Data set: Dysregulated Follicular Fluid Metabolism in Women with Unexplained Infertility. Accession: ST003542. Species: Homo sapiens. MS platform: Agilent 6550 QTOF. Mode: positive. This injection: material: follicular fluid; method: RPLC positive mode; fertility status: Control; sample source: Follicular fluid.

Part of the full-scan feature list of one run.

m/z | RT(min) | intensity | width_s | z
202.1415 | 3.89 | 7.4e2 | 19 | -
218.1711 | 3.95 | 1.4e4 | 29 | 1
249.1433 | 3.95 | 1.3e4 | 40 | 1
175.0340 | 3.95 | 4.6e3 | 163 | -
315.2273 | 3.95 | 4.3e3 | 166 | 1
134.9675 | 3.95 | 4.1e3 | 309 | -
159.0630 | 3.95 | 3.1e3 | 33 | -
313.1587 | 3.95 | 2.9e3 | 80 | -
292.1619 | 3.95 | 2.8e3 | 19 | -
264.1315 | 3.95 | 2.8e3 | 26 | -
187.0850 | 3.95 | 2.5e3 | 88 | -
386.0563 | 3.95 | 2.5e3 | 38 | -
109.0730 | 3.95 | 2.3e3 | 53 | -
127.0838 | 3.95 | 2.1e3 | 42 | -
141.0531 | 3.95 | 1.8e3 | 54 | -
287.2655 | 3.95 | 1.7e3 | 29 | -
168.0483 | 3.95 | 1.4e3 | 69 | -
334.2173 | 3.95 | 1.4e3 | 19 | -
255.1179 | 3.95 | 1.3e3 | 29 | -
320.2015 | 3.95 | 1.3e3 | 23 | -
140.0526 | 3.95 | 1.3e3 | 107 | -
231.0373 | 3.95 | 1.3e3 | 29 | -
183.1452 | 3.95 | 1.3e3 | 40 | -
311.1434 | 3.95 | 1.2e3 | 26 | -
265.1030 | 3.95 | 1.2e3 | 19 | -
200.1618 | 3.95 | 1.2e3 | 60 | -
200.0909 | 3.95 | 1.0e3 | 41 | -
222.1108 | 3.95 | 1.0e3 | 38 | -
276.1758 | 3.95 | 9.9e2 | 29 | -
244.1510 | 3.95 | 9.5e2 | 33 | -
173.9962 | 3.95 | 9.2e2 | 139 | -
214.1041 | 3.95 | 8.5e2 | 46 | -
274.1980 | 3.95 | 8.3e2 | 33 | -
306.7607 | 3.95 | 8.2e2 | 53 | -
260.1087 | 3.95 | 7.7e2 | 14 | -
133.0435 | 3.95 | 7.5e2 | 32 | -
233.1497 | 3.95 | 7.4e2 | 22 | -
148.0506 | 3.95 | 7.3e2 | 23 | -
184.0712 | 3.95 | 7.1e2 | 46 | -
309.1265 | 3.95 | 6.3e2 | 41 | -
215.0858 | 4.01 | 9.3e3 | 30 | -
277.1723 | 4.01 | 5.4e3 | 18 | -
245.1234 | 4.01 | 4.7e3 | 26 | 1
376.2280 | 4.01 | 4.0e3 | 26 | -
203.0815 | 4.01 | 3.8e3 | 33 | -
172.0938 | 4.01 | 3.5e3 | 30 | -
329.1526 | 4.01 | 3.2e3 | 30 | -
159.1127 | 4.01 | 3.0e3 | 19 | -
260.1452 | 4.01 | 2.8e3 | 26 | -
137.0215 | 4.01 | 2.5e3 | 244 | -
257.0405 | 4.01 | 2.5e3 | 162 | -
213.1525 | 4.01 | 2.3e3 | 18 | -
290.1923 | 4.01 | 2.2e3 | 19 | -
352.2280 | 4.01 | 2.1e3 | 23 | -
173.0758 | 4.01 | 1.9e3 | 43 | -
254.0959 | 4.01 | 1.9e3 | 18 | -
163.1129 | 4.01 | 1.8e3 | 52 | -
396.0804 | 4.01 | 1.7e3 | 52 | -
348.2317 | 4.01 | 1.7e3 | 23 | -
263.1259 | 4.01 | 1.6e3 | 29 | -
167.0680 | 4.01 | 1.6e3 | 23 | -
235.1290 | 4.01 | 1.5e3 | 29 | -
263.1571 | 4.01 | 1.5e3 | 19 | -
163.0487 | 4.01 | 1.5e3 | 45 | -
142.1204 | 4.01 | 1.4e3 | 33 | -
336.2336 | 4.01 | 1.3e3 | 19 | -
309.2338 | 4.01 | 1.2e3 | 33 | -
155.0803 | 4.01 | 1.2e3 | 29 | -
321.1276 | 4.01 | 1.1e3 | 33 | -
265.1383 | 4.01 | 1.1e3 | 26 | -
330.1863 | 4.01 | 1.0e3 | 19 | -
297.1604 | 4.01 | 9.9e2 | 19 | -
325.1581 | 4.01 | 9.8e2 | 29 | -
332.2026 | 4.01 | 8.7e2 | 23 | -
161.0709 | 4.01 | 8.4e2 | 56 | -
370.0623 | 4.01 | 8.4e2 | 36 | -
344.2019 | 4.01 | 8.2e2 | 23 | -
311.1795 | 4.01 | 7.3e2 | 29 | -
254.1458 | 4.08 | 1.5e3 | 29 | -
164.9223 | 4.08 | 9.4e2 | 33 | -
130.9769 | 4.14 | 6.0e3 | 420 | -
189.9888 | 4.14 | 1.7e3 | 200 | -
173.0108 | 4.14 | 8.6e2 | 45 | -
155.9722 | 4.14 | 7.9e2 | 161 | -
178.0816 | 4.20 | 4.2e3 | 19 | -
138.0893 | 4.20 | 3.3e3 | 27 | -
170.0786 | 4.20 | 2.7e3 | 19 | -
234.0762 | 4.20 | 1.2e3 | 15 | -
133.9683 | 4.20 | 1.0e3 | 123 | -
159.9694 | 4.20 | 9.6e2 | 123 | -
112.1102 | 4.25 | 2.4e3 | 19 | -
179.1513 | 4.25 | 2.3e3 | 25 | -
132.9707 | 4.32 | 1.1e4 | 329 | -
319.1319 | 4.32 | 6.8e3 | 29 | -
291.1363 | 4.32 | 1.4e3 | 37 | -
368.7126 | 4.32 | 8.9e2 | 58 | -
172.1304 | 4.40 | 1.4e4 | 38 | -
402.2071 | 4.40 | 7.7e3 | 23 | 1
360.1969 | 4.40 | 5.7e3 | 58 | 1
212.1443 | 4.40 | 4.1e3 | 44 | -
129.1001 | 4.40 | 1.9e3 | 59 | -
147.0422 | 4.40 | 1.4e3 | 33 | -
164.1061 | 4.40 | 1.3e3 | 56 | -
199.0915 | 4.40 | 1.2e3 | 40 | -
128.9976 | 4.40 | 9.8e2 | 173 | -
249.1529 | 4.45 | 9.0e3 | 24 | 1
209.1607 | 4.45 | 8.4e3 | 15 | -
191.0113 | 4.45 | 7.4e3 | 309 | -
229.0990 | 4.45 | 7.1e3 | 39 | -
128.1053 | 4.45 | 5.3e3 | 24 | -
235.0929 | 4.45 | 4.2e3 | 27 | -
284.2016 | 4.45 | 4.0e3 | 58 | -
199.1282 | 4.45 | 3.9e3 | 32 | -
256.1712 | 4.45 | 3.6e3 | 32 | -
135.0428 | 4.45 | 2.3e3 | 61 | -
177.1081 | 4.45 | 2.2e3 | 15 | -
277.1010 | 4.45 | 2.0e3 | 24 | -
139.0511 | 4.45 | 1.8e3 | 46 | -
264.1317 | 4.45 | 1.8e3 | 23 | -
186.1460 | 4.45 | 1.5e3 | 27 | -
198.1460 | 4.45 | 1.3e3 | 49 | -
275.1068 | 4.45 | 1.2e3 | 37 | -
113.1054 | 4.50 | 6.4e3 | 46 | -
153.0885 | 4.50 | 5.3e3 | 44 | -
103.0526 | 4.50 | 5.0e3 | 27 | -
151.0734 | 4.50 | 4.8e3 | 120 | -
215.1233 | 4.50 | 4.3e3 | 24 | -
290.1915 | 4.50 | 3.9e3 | 23 | -
168.0629 | 4.50 | 3.9e3 | 19 | -
131.0496 | 4.50 | 3.8e3 | 43 | -
221.1134 | 4.50 | 3.1e3 | 70 | -
127.0736 | 4.50 | 2.6e3 | 90 | -
210.1114 | 4.50 | 2.0e3 | 39 | -
216.1202 | 4.50 | 1.4e3 | 15 | -
211.0921 | 4.50 | 1.3e3 | 15 | -
196.1307 | 4.50 | 1.2e3 | 23 | -
181.0816 | 4.58 | 1.2e4 | 35 | 1
116.1048 | 4.58 | 9.0e3 | 31 | -
193.1199 | 4.58 | 6.9e3 | 58 | -
125.0940 | 4.58 | 6.5e3 | 27 | -
286.1609 | 4.58 | 6.0e3 | 23 | -
334.2169 | 4.58 | 5.9e3 | 45 | -
316.1714 | 4.58 | 5.7e3 | 23 | -
113.0576 | 4.58 | 5.7e3 | 225 | -
274.1613 | 4.58 | 5.6e3 | 31 | -
291.1915 | 4.58 | 4.7e3 | 27 | -
281.1014 | 4.58 | 4.5e3 | 27 | -
169.0864 | 4.58 | 4.5e3 | 32 | -
274.1942 | 4.58 | 4.5e3 | 27 | -
276.1763 | 4.58 | 4.2e3 | 23 | -
193.0822 | 4.58 | 3.2e3 | 32 | -
292.1608 | 4.58 | 3.0e3 | 42 | -
319.1853 | 4.58 | 2.6e3 | 15 | -
237.1070 | 4.58 | 2.4e3 | 61 | -
192.1010 | 4.58 | 2.4e3 | 44 | -
279.1169 | 4.58 | 2.4e3 | 38 | -
350.2118 | 4.58 | 2.3e3 | 31 | -
404.2225 | 4.58 | 2.2e3 | 15 | -
560.1075 | 4.58 | 1.8e3 | 18 | -
251.0878 | 4.58 | 1.7e3 | 56 | -
168.1011 | 4.58 | 1.7e3 | 27 | -
243.0810 | 4.58 | 1.7e3 | 15 | -
213.1079 | 4.58 | 1.7e3 | 31 | -
149.0584 | 4.58 | 1.6e3 | 44 | -
150.0896 | 4.58 | 1.6e3 | 53 | -
341.1887 | 4.58 | 1.6e3 | 19 | -
173.0545 | 4.58 | 1.6e3 | 75 | -
530.0970 | 4.58 | 1.5e3 | 56 | -
222.1106 | 4.58 | 1.5e3 | 40 | -
184.0253 | 4.58 | 1.4e3 | 212 | -
263.0862 | 4.58 | 1.4e3 | 27 | -
163.0487 | 4.58 | 1.3e3 | 31 | -
343.1693 | 4.58 | 1.2e3 | 19 | -
218.0201 | 4.58 | 1.2e3 | 188 | -
223.1293 | 4.64 | 1.2e4 | 61 | -
317.1596 | 4.64 | 1.2e4 | 24 | 1
404.2586 | 4.64 | 1.2e4 | 24 | 1
223.1492 | 4.64 | 9.9e3 | 23 | 1
244.1147 | 4.64 | 5.5e3 | 24 | -
163.1177 | 4.64 | 5.3e3 | 19 | -
167.1044 | 4.64 | 5.1e3 | 31 | -
360.2325 | 4.64 | 3.9e3 | 31 | -
223.0936 | 4.64 | 3.1e3 | 67 | -
169.1228 | 4.64 | 2.8e3 | 35 | -
173.0780 | 4.64 | 2.7e3 | 24 | -
318.1851 | 4.64 | 2.7e3 | 43 | -
177.0313 | 4.64 | 2.4e3 | 271 | -
316.1281 | 4.64 | 2.0e3 | 31 | -
276.2125 | 4.64 | 1.9e3 | 35 | -
381.2183 | 4.64 | 1.9e3 | 27 | -
323.1431 | 4.64 | 1.8e3 | 38 | -
329.1917 | 4.64 | 1.7e3 | 38 | -
351.2807 | 4.64 | 1.6e3 | 27 | -
334.1803 | 4.64 | 1.4e3 | 27 | -
315.1758 | 4.64 | 1.4e3 | 18 | -
202.1401 | 4.64 | 1.4e3 | 15 | -
366.7154 | 4.64 | 1.0e3 | 72 | -
302.1564 | 4.64 | 9.8e2 | 18 | -
171.1106 | 4.70 | 6.6e3 | 24 | -
295.1481 | 4.70 | 4.8e3 | 42 | -
243.1162 | 4.70 | 4.7e3 | 38 | -
115.0729 | 4.70 | 4.3e3 | 67 | -
175.0928 | 4.70 | 3.6e3 | 16 | -
311.1420 | 4.70 | 3.5e3 | 32 | -
299.1476 | 4.70 | 3.4e3 | 36 | -
282.1859 | 4.70 | 3.1e3 | 24 | -
183.0989 | 4.70 | 2.9e3 | 58 | -
141.0509 | 4.70 | 1.9e3 | 58 | -
183.1368 | 4.70 | 1.7e3 | 23 | -
335.1619 | 4.70 | 1.7e3 | 20 | -
266.0972 | 4.70 | 1.5e3 | 16 | -
168.1362 | 4.70 | 1.4e3 | 27 | -
167.0676 | 4.70 | 1.4e3 | 27 | -
212.0165 | 4.77 | 7.5e3 | 29 | -
189.0990 | 4.77 | 6.6e3 | 24 | -
363.2115 | 4.77 | 5.8e3 | 32 | -
217.1323 | 4.77 | 4.8e3 | 35 | -
460.2120 | 4.77 | 4.5e3 | 20 | -
106.0844 | 4.77 | 4.3e3 | 20 | -
318.2222 | 4.77 | 4.1e3 | 27 | -
212.1611 | 4.77 | 3.3e3 | 29 | -
101.0583 | 4.77 | 3.1e3 | 102 | -
186.0631 | 4.77 | 2.5e3 | 102 | -
154.0840 | 4.77 | 2.4e3 | 35 | -
268.1132 | 4.77 | 1.7e3 | 27 | -
278.1435 | 4.77 | 1.4e3 | 24 | -
335.2208 | 4.77 | 1.3e3 | 24 | -
280.1508 | 4.85 | 1.1e4 | 20 | -
178.1199 | 4.85 | 9.7e3 | 77 | -
298.2178 | 4.85 | 6.5e3 | 27 | -
206.1720 | 4.85 | 6.0e3 | 24 | -
107.0836 | 4.85 | 4.8e3 | 54 | -
297.1632 | 4.85 | 4.5e3 | 36 | -
289.1759 | 4.85 | 4.1e3 | 31 | -
225.1454 | 4.85 | 3.9e3 | 71 | -
336.2330 | 4.85 | 3.5e3 | 35 | -
270.1846 | 4.85 | 3.2e3 | 22 | -
266.1361 | 4.85 | 2.7e3 | 24 | -
225.1081 | 4.85 | 2.1e3 | 64 | -
362.2474 | 4.85 | 2.0e3 | 55 | -
320.1643 | 4.85 | 2.0e3 | 38 | -
301.1625 | 4.85 | 1.9e3 | 35 | -
327.1748 | 4.85 | 1.8e3 | 61 | -
376.1925 | 4.85 | 1.7e3 | 16 | -
163.0344 | 4.85 | 1.5e3 | 222 | -
172.1665 | 4.91 | 1.0e4 | 19 | -
348.2329 | 4.91 | 9.8e3 | 27 | 1
108.0794 | 4.91 | 9.3e3 | 170 | -
302.1109 | 4.91 | 8.7e3 | 23 | -
363.1591 | 4.91 | 4.9e3 | 20 | -
322.0955 | 4.91 | 4.8e3 | 23 | -
320.2011 | 4.91 | 4.6e3 | 36 | -
167.0825 | 4.91 | 4.3e3 | 45 | -
348.1948 | 4.91 | 4.0e3 | 36 | -
352.1056 | 4.91 | 3.8e3 | 27 | -
320.2381 | 4.91 | 3.4e3 | 34 | -
279.0354 | 4.91 | 3.3e3 | 20 | -
325.1572 | 4.91 | 2.9e3 | 52 | -
274.0822 | 4.91 | 2.9e3 | 32 | -
219.0984 | 4.91 | 2.6e3 | 58 | -
140.1065 | 4.91 | 2.5e3 | 36 | -
160.0817 | 4.91 | 2.5e3 | 19 | -
269.1365 | 4.91 | 2.4e3 | 38 | -
325.1218 | 4.91 | 2.4e3 | 27 | -
353.1884 | 4.91 | 2.3e3 | 62 | -
309.1631 | 4.91 | 2.2e3 | 55 | -
189.1234 | 4.91 | 2.1e3 | 52 | -
290.2263 | 4.91 | 1.6e3 | 20 | -
288.2117 | 4.91 | 1.6e3 | 27 | -
165.0867 | 4.98 | 1.6e4 | 22 | -
244.2231 | 4.98 | 6.7e3 | 26 | -
268.1508 | 4.98 | 6.1e3 | 52 | -
244.1507 | 4.98 | 4.0e3 | 26 | -
389.1734 | 4.98 | 3.7e3 | 15 | -
124.0807 | 4.98 | 3.6e3 | 43 | -
174.1455 | 4.98 | 3.6e3 | 19 | -
265.1386 | 4.98 | 3.2e3 | 62 | -
131.0672 | 4.98 | 3.1e3 | 77 | -
406.2734 | 4.98 | 2.6e3 | 41 | -
157.1305 | 4.98 | 2.2e3 | 38 | -
367.1959 | 4.98 | 2.1e3 | 14 | -
285.1294 | 4.98 | 2.1e3 | 27 | -
187.0924 | 4.98 | 2.0e3 | 14 | -
116.0584 | 4.98 | 1.9e3 | 19 | -
408.2530 | 4.98 | 1.9e3 | 52 | -
124.1166 | 4.98 | 1.5e3 | 45 | -
200.1255 | 4.98 | 1.5e3 | 38 | -
253.1033 | 4.98 | 1.3e3 | 42 | -
390.2432 | 5.03 | 1.4e4 | 38 | 1
236.1375 | 5.03 | 1.2e4 | 21 | -
198.1242 | 5.03 | 9.9e3 | 18 | -
332.2017 | 5.03 | 9.4e3 | 26 | -
178.0833 | 5.03 | 9.3e3 | 18 | -
133.0837 | 5.03 | 8.1e3 | 37 | -
182.1149 | 5.03 | 6.8e3 | 25 | -
271.1487 | 5.03 | 6.0e3 | 26 | -
284.1459 | 5.03 | 6.0e3 | 18 | -
392.2587 | 5.03 | 5.5e3 | 59 | 1
333.1990 | 5.03 | 5.3e3 | 29 | -
374.2477 | 5.03 | 5.0e3 | 41 | -
359.2148 | 5.03 | 4.7e3 | 25 | -
141.0885 | 5.03 | 4.7e3 | 77 | -
238.1371 | 5.03 | 4.5e3 | 18 | -
152.1050 | 5.03 | 4.5e3 | 19 | -
177.1079 | 5.03 | 3.9e3 | 21 | -
288.1410 | 5.03 | 3.7e3 | 32 | -
321.1259 | 5.03 | 3.4e3 | 13 | -
253.1386 | 5.03 | 3.3e3 | 64 | -
161.0608 | 5.03 | 3.1e3 | 22 | -
215.1040 | 5.03 | 3.0e3 | 52 | -
145.0634 | 5.03 | 3.0e3 | 114 | -
402.2407 | 5.03 | 2.9e3 | 22 | -
427.2325 | 5.03 | 2.8e3 | 27 | -
329.2303 | 5.03 | 2.4e3 | 18 | -
281.1325 | 5.03 | 2.0e3 | 49 | -
216.1560 | 5.03 | 2.0e3 | 38 | -
330.1876 | 5.03 | 1.8e3 | 55 | -
381.1829 | 5.03 | 1.8e3 | 45 | -
295.1860 | 5.03 | 1.5e3 | 14 | -
149.0207 | 5.09 | 1.5e4 | 28 | 1
177.0520 | 5.09 | 1.1e4 | 29 | -
245.0749 | 5.09 | 1.0e4 | 28 | 1
352.2068 | 5.09 | 8.9e3 | 41 | 1
146.1149 | 5.09 | 6.1e3 | 16 | -
310.1221 | 5.09 | 5.2e3 | 25 | -
151.1453 | 5.09 | 4.9e3 | 34 | -
287.1066 | 5.09 | 4.9e3 | 21 | -
336.1360 | 5.09 | 4.6e3 | 14 | -
199.1533 | 5.09 | 4.0e3 | 21 | -
393.2171 | 5.09 | 3.8e3 | 27 | -
338.1918 | 5.09 | 3.4e3 | 89 | -
271.1127 | 5.09 | 3.2e3 | 30 | -
142.1202 | 5.09 | 3.1e3 | 21 | -
279.1533 | 5.09 | 2.6e3 | 67 | -
377.2255 | 5.09 | 2.6e3 | 28 | -
397.3000 | 5.09 | 2.5e3 | 13 | -
103.0738 | 5.09 | 2.2e3 | 68 | -
287.1793 | 5.09 | 1.5e3 | 18 | -
147.0428 | 5.09 | 1.4e3 | 18 | -
490.2577 | 5.15 | 6.2e3 | 20 | -
155.1040 | 5.15 | 5.3e3 | 93 | -
312.2331 | 5.15 | 4.9e3 | 20 | -
125.0578 | 5.15 | 4.4e3 | 110 | -
365.1876 | 5.15 | 4.2e3 | 40 | -
206.0635 | 5.15 | 3.2e3 | 16 | -
236.1968 | 5.15 | 2.8e3 | 16 | -
383.1992 | 5.15 | 2.7e3 | 46 | -
147.0987 | 5.15 | 2.7e3 | 56 | -
377.1742 | 5.15 | 2.7e3 | 17 | -
160.1101 | 5.15 | 2.5e3 | 13 | -
143.0500 | 5.15 | 2.5e3 | 16 | -
159.0275 | 5.15 | 1.7e3 | 16 | -
195.1348 | 5.20 | 1.5e4 | 43 | 1
258.1658 | 5.20 | 1.5e4 | 20 | -
477.3024 | 5.20 | 1.2e4 | 16 | 1
273.1634 | 5.20 | 8.8e3 | 20 | -
287.1426 | 5.20 | 8.3e3 | 38 | -
326.2112 | 5.20 | 5.4e3 | 32 | -
358.2151 | 5.20 | 5.1e3 | 43 | -
380.2728 | 5.20 | 3.8e3 | 13 | -
167.1400 | 5.20 | 3.3e3 | 41 | -
302.2274 | 5.20 | 3.3e3 | 16 | -
304.0856 | 5.20 | 3.0e3 | 34 | -
271.1855 | 5.20 | 2.5e3 | 43 | -
144.1359 | 5.20 | 2.1e3 | 55 | -
139.9858 | 5.20 | 1.9e3 | 268 | -
136.0373 | 5.26 | 1.6e4 | 19 | -
168.0634 | 5.26 | 1.6e4 | 24 | -
107.0713 | 5.26 | 1.4e4 | 19 | -
124.0747 | 5.26 | 1.3e4 | 19 | -
182.0240 | 5.26 | 9.7e3 | 20 | -
185.0493 | 5.26 | 9.4e3 | 13 | -
108.0427 | 5.26 | 8.6e3 | 19 | -
789.1293 | 5.26 | 8.5e3 | 13 | -
106.0644 | 5.26 | 8.3e3 | 16 | -
154.0472 | 5.26 | 7.4e3 | 19 | -
277.1369 | 5.26 | 6.9e3 | 30 | -
201.0708 | 5.26 | 4.4e3 | 16 | -
109.0499 | 5.26 | 3.8e3 | 19 | -
194.0784 | 5.26 | 3.4e3 | 16 | -
299.1819 | 5.26 | 3.3e3 | 45 | -
251.1790 | 5.26 | 2.5e3 | 16 | -
378.2420 | 5.26 | 1.5e3 | 55 | -
308.7571 | 5.26 | 1.5e3 | 27 | -
314.2130 | 5.31 | 1.5e4 | 26 | -
329.1311 | 5.31 | 1.2e4 | 38 | 1
185.0628 | 5.31 | 1.0e4 | 352 | -
229.1185 | 5.31 | 9.1e3 | 41 | -
125.0947 | 5.31 | 8.2e3 | 33 | -
186.1095 | 5.31 | 7.9e3 | 16 | -
342.2421 | 5.31 | 6.2e3 | 20 | -
402.2302 | 5.31 | 5.6e3 | 13 | -
317.1167 | 5.31 | 5.1e3 | 13 | -
110.0043 | 5.31 | 5.1e3 | 16 | -
128.1049 | 5.31 | 5.1e3 | 46 | -
168.0086 | 5.31 | 4.3e3 | 16 | -
407.1840 | 5.31 | 3.4e3 | 13 | -
325.1936 | 5.31 | 3.1e3 | 35 | -
167.0008 | 5.31 | 2.7e3 | 13 | -
313.1959 | 5.31 | 2.5e3 | 16 | -
